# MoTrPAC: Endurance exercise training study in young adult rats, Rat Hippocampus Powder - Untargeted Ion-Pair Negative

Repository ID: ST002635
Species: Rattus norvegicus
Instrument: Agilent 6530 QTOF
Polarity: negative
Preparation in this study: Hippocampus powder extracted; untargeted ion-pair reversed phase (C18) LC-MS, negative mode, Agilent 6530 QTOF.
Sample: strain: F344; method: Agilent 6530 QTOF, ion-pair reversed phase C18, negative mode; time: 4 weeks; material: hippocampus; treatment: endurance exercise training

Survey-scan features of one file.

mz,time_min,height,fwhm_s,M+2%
81.990,8.57,1.3e3,7,-
91.983,8.57,1.2e3,5,-
53.003,8.57,1.1e3,9,-
62.972,8.57,1.1e3,6,-
888.632,8.58,4.5e3,10,-
63.293,8.58,2.5e3,9,-
62.281,8.58,2.3e3,8,-
896.614,8.58,2.3e3,11,-
81.872,8.58,2.3e3,8,-
1071.150,8.58,2.1e3,11,-
558.066,8.58,2.0e3,10,-
126.578,8.58,2.0e3,8,-
81.812,8.58,1.9e3,7,-
63.506,8.58,1.8e3,8,-
63.345,8.58,1.8e3,7,-
63.616,8.58,1.7e3,11,-
128.929,8.58,1.7e3,7,-
1060.160,8.58,1.7e3,9,-
52.929,8.58,1.6e3,8,-
83.126,8.58,1.5e3,7,-
54.575,8.58,1.4e3,8,-
65.070,8.58,1.4e3,8,-
809.061,8.58,1.3e3,12,-
66.869,8.58,1.2e3,4,-
129.144,8.58,1.1e3,6,-
61.381,8.58,1.1e3,8,-
83.307,8.58,1.1e3,6,-
76.129,8.58,1.1e3,6,-
84.449,8.58,1.1e3,8,-
504.045,8.60,5.1e3,14,-
899.625,8.60,4.5e3,6,-
1081.140,8.60,3.8e3,7,-
1160.139,8.60,3.5e3,12,-
368.038,8.60,3.5e3,15,-
1070.650,8.60,3.4e3,11,-
410.054,8.60,2.5e3,10,-
64.584,8.60,1.8e3,5,-
907.608,8.60,1.8e3,11,-
63.537,8.60,1.7e3,7,-
814.076,8.60,1.6e3,9,-
